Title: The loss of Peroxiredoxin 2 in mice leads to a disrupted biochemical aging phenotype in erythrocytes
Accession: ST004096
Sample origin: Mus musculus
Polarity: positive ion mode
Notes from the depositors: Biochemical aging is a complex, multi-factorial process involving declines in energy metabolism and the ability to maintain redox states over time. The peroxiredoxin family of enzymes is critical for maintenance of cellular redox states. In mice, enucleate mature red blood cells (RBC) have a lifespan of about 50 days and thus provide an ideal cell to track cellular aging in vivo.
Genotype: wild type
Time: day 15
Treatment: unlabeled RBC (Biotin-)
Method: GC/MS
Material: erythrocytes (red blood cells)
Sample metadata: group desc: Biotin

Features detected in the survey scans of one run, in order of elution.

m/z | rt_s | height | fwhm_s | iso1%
241.3 | 450 | 9.4e4 | 1 | -
56.2 | 450 | 6.4e4 | 1 | -
149.1 | 451 | 6.5e4 | 4 | -
115.1 | 452 | 7.2e4 | 1 | -
148.1 | 452 | 8.9e4 | 2 | -
191.2 | 453 | 7.8e4 | 2 | -
56.1 | 453 | 6.2e4 | 2 | -
96.0 | 455 | 9.1e4 | 1 | -
119.9 | 455 | 6.2e4 | 1 | -
146.5 | 456 | 9.1e4 | 4 | -
191.2 | 456 | 9.1e4 | 2 | -
76.7 | 456 | 1.0e5 | 3 | -
133.1 | 457 | 7.3e4 | 2 | -
86.2 | 457 | 9.2e4 | 2 | -
156.1 | 458 | 6.9e4 | 1 | -
252.1 | 459 | 8.5e4 | 1 | -
66.1 | 459 | 7.2e4 | 3 | -
146.2 | 460 | 1.6e5 | 1 | -
188.2 | 460 | 6.6e4 | 2 | -
230.2 | 460 | 2.7e5 | 1 | 12
229.3 | 460 | 1.0e5 | 1 | -
192.1 | 460 | 6.5e4 | 2 | -
74.1 | 461 | 8.4e4 | 3 | -
70.2 | 461 | 7.5e4 | 2 | -
133.1 | 461 | 9.6e4 | 2 | -
131.1 | 461 | 7.9e4 | 1 | -
163.1 | 461 | 2.0e5 | 1 | 14
206.3 | 461 | 8.8e4 | 4 | -
76.1 | 462 | 9.0e4 | 2 | -
132.6 | 462 | 7.1e4 | 1 | -
221.3 | 463 | 6.3e4 | 2 | -
191.2 | 464 | 9.4e4 | 1 | -
96.2 | 464 | 8.8e4 | 4 | -
124.0 | 465 | 1.0e5 | 2 | -
299.1 | 465 | 6.3e4 | 1 | -
72.1 | 465 | 3.3e5 | 2 | -
71.1 | 465 | 3.0e5 | 1 | -
58.1 | 465 | 1.6e5 | 1 | -
56.1 | 465 | 7.6e4 | 2 | -
198.3 | 465 | 6.5e4 | 1 | -
70.1 | 465 | 8.2e4 | 1 | -
86.0 | 465 | 6.8e4 | 1 | -
133.1 | 466 | 9.6e4 | 2 | -
144.2 | 466 | 8.5e4 | 1 | -
140.2 | 466 | 6.9e4 | 1 | -
146.4 | 467 | 1.4e5 | 2 | -
209.1 | 467 | 8.4e4 | 8 | -
282.8 | 468 | 8.4e4 | 2 | -
281.9 | 468 | 7.0e4 | 2 | -
95.8 | 468 | 6.5e4 | 2 | -
265.4 | 469 | 1.5e5 | 2 | -
130.4 | 469 | 6.8e4 | 2 | -
150.2 | 469 | 1.7e5 | 1 | -
86.3 | 469 | 6.2e4 | 3 | -
131.0 | 469 | 1.1e5 | 2 | -
59.1 | 469 | 8.4e4 | 4 | -
145.9 | 469 | 7.4e4 | 4 | -
66.1 | 469 | 6.3e4 | 6 | -
90.1 | 470 | 3.1e5 | 2 | -
55.2 | 470 | 1.7e5 | 1 | -
89.3 | 470 | 1.6e5 | 2 | -
117.1 | 470 | 9.6e4 | 2 | -
58.1 | 470 | 8.0e4 | 3 | -
118.0 | 470 | 7.6e4 | 1 | -
50.8 | 470 | 7.5e4 | 2 | -
84.1 | 470 | 7.2e4 | 2 | -
65.1 | 470 | 3.0e5 | 1 | -
105.1 | 470 | 2.9e5 | 1 | -
133.1 | 470 | 2.7e5 | 1 | -
104.2 | 470 | 2.4e5 | 1 | -
72.2 | 470 | 2.4e5 | 3 | -
78.1 | 470 | 2.1e5 | 2 | -
189.2 | 470 | 1.6e5 | 1 | -
103.2 | 470 | 1.3e5 | 1 | -
115.1 | 470 | 8.2e4 | 1 | -
134.1 | 470 | 8.1e4 | 1 | -
51.2 | 470 | 7.4e4 | 2 | -
188.2 | 470 | 7.3e4 | 2 | -
249.1 | 470 | 6.4e4 | 1 | 28
77.1 | 470 | 3.0e5 | 2 | -
285.1 | 470 | 2.2e5 | 1 | 26
280.3 | 470 | 1.4e5 | 1 | -
369.1 | 470 | 1.4e5 | 1 | 35
69.0 | 470 | 1.4e5 | 3 | -
221.2 | 470 | 1.2e5 | 2 | 25
308.2 | 470 | 1.1e5 | 1 | -
119.2 | 470 | 1.1e5 | 1 | -
79.2 | 470 | 1.1e5 | 2 | -
267.1 | 470 | 1.0e5 | 1 | -
56.1 | 470 | 9.4e4 | 2 | -
206.2 | 470 | 8.9e4 | 4 | -
284.1 | 470 | 6.9e4 | 1 | -
211.1 | 470 | 6.7e4 | 1 | 23
168.2 | 471 | 1.3e5 | 1 | -
264.7 | 471 | 1.1e5 | 3 | -
279.2 | 471 | 8.6e4 | 1 | -
306.1 | 471 | 6.8e4 | 1 | -
76.1 | 471 | 7.2e4 | 3 | -
170.1 | 472 | 2.1e5 | 1 | 20
146.6 | 473 | 2.5e5 | 2 | -
233.2 | 473 | 2.9e5 | 1 | 14
133.0 | 473 | 2.3e5 | 2 | -
245.1 | 473 | 1.7e5 | 1 | -
175.0 | 473 | 8.6e4 | 1 | -
220.8 | 473 | 8.3e4 | 2 | -
117.0 | 473 | 6.8e4 | 2 | -
72.1 | 473 | 2.2e5 | 2 | -
189.2 | 473 | 1.8e5 | 1 | -
191.1 | 473 | 1.6e5 | 1 | -
221.2 | 473 | 9.9e4 | 1 | -
131.2 | 473 | 9.1e4 | 1 | -
101.0 | 473 | 8.5e4 | 2 | -
132.1 | 473 | 7.9e4 | 2 | -
59.1 | 473 | 7.6e4 | 2 | -
190.2 | 473 | 7.4e4 | 2 | -
144.7 | 473 | 6.8e4 | 1 | -
58.1 | 473 | 6.3e4 | 3 | -
55.2 | 474 | 1.5e5 | 1 | -
179.2 | 474 | 6.9e4 | 1 | -
145.5 | 474 | 6.6e4 | 2 | -
86.3 | 475 | 8.6e4 | 2 | -
206.4 | 477 | 1.3e5 | 2 | -
76.7 | 477 | 8.3e4 | 2 | -
72.2 | 478 | 1.1e5 | 1 | -
74.2 | 478 | 7.4e4 | 2 | -
120.1 | 479 | 6.3e4 | 1 | -
148.3 | 482 | 8.4e4 | 2 | -
76.0 | 482 | 7.1e4 | 1 | -
206.3 | 484 | 1.0e5 | 5 | -
75.9 | 484 | 8.9e4 | 1 | -
193.9 | 485 | 3.0e5 | 1 | -
146.5 | 485 | 1.9e5 | 2 | -
271.3 | 485 | 1.6e5 | 1 | 30
193.0 | 485 | 1.5e5 | 2 | -
179.6 | 485 | 1.4e5 | 2 | -
103.0 | 485 | 1.1e5 | 1 | -
76.3 | 485 | 8.8e4 | 3 | -
191.2 | 485 | 8.7e4 | 4 | -
298.1 | 485 | 8.6e4 | 1 | -
222.1 | 485 | 8.4e4 | 1 | -
117.0 | 485 | 6.7e4 | 1 | -
180.2 | 485 | 2.0e5 | 2 | -
208.1 | 485 | 1.5e5 | 3 | -
104.1 | 485 | 1.2e5 | 2 | -
59.1 | 485 | 1.2e5 | 1 | -
71.2 | 485 | 8.6e4 | 2 | -
91.1 | 485 | 8.5e4 | 1 | -
78.1 | 485 | 8.3e4 | 2 | -
191.8 | 485 | 7.6e4 | 2 | -
131.2 | 485 | 6.4e4 | 3 | -
239.1 | 485 | 6.1e4 | 1 | -
74.5 | 486 | 9.4e4 | 1 | -
209.2 | 486 | 7.5e4 | 3 | -
96.1 | 486 | 7.3e4 | 5 | -
58.1 | 486 | 8.6e4 | 2 | -
292.3 | 487 | 1.0e5 | 1 | -
188.2 | 487 | 3.1e5 | 1 | -
148.1 | 487 | 2.4e5 | 1 | -
133.0 | 487 | 1.8e5 | 1 | 18
116.9 | 487 | 1.7e5 | 1 | -
217.3 | 487 | 1.4e5 | 2 | -
149.1 | 487 | 1.2e5 | 4 | -
204.2 | 487 | 1.0e5 | 1 | -
132.1 | 487 | 1.0e5 | 2 | -
145.9 | 487 | 9.6e4 | 2 | -
115.2 | 487 | 9.1e4 | 1 | -
229.8 | 487 | 8.6e4 | 1 | -
174.3 | 487 | 8.2e4 | 1 | -
189.3 | 487 | 7.8e4 | 2 | -
235.1 | 487 | 7.7e4 | 1 | -
172.2 | 487 | 7.7e4 | 1 | -
230.6 | 488 | 2.2e5 | 1 | -
216.2 | 488 | 1.3e5 | 2 | -
131.0 | 488 | 1.3e5 | 1 | -
203.1 | 488 | 1.2e5 | 1 | -
70.1 | 488 | 1.2e5 | 1 | -
306.3 | 488 | 9.5e4 | 1 | -
130.2 | 488 | 9.2e4 | 1 | -
114.2 | 488 | 9.0e4 | 1 | -
146.5 | 488 | 2.2e5 | 2 | -
117.2 | 488 | 9.2e4 | 2 | -
86.1 | 488 | 6.7e4 | 2 | -
67.1 | 489 | 8.3e4 | 2 | -
55.1 | 489 | 7.6e4 | 2 | -
56.2 | 489 | 6.5e4 | 4 | -
258.3 | 489 | 2.5e5 | 2 | 28
58.1 | 489 | 1.6e5 | 1 | -
133.2 | 489 | 1.0e5 | 2 | -
66.0 | 489 | 9.6e4 | 3 | -
131.1 | 489 | 8.2e4 | 2 | -
228.3 | 489 | 6.5e4 | 2 | -
133.0 | 489 | 1.8e5 | 2 | -
154.1 | 489 | 1.6e5 | 1 | -
59.1 | 489 | 1.1e5 | 2 | -
140.0 | 489 | 9.6e4 | 1 | -
71.2 | 490 | 8.5e4 | 2 | -
140.2 | 491 | 8.6e4 | 1 | -
148.0 | 491 | 7.5e4 | 2 | -
192.2 | 493 | 6.5e4 | 2 | -
314.1 | 494 | 1.6e5 | 1 | -
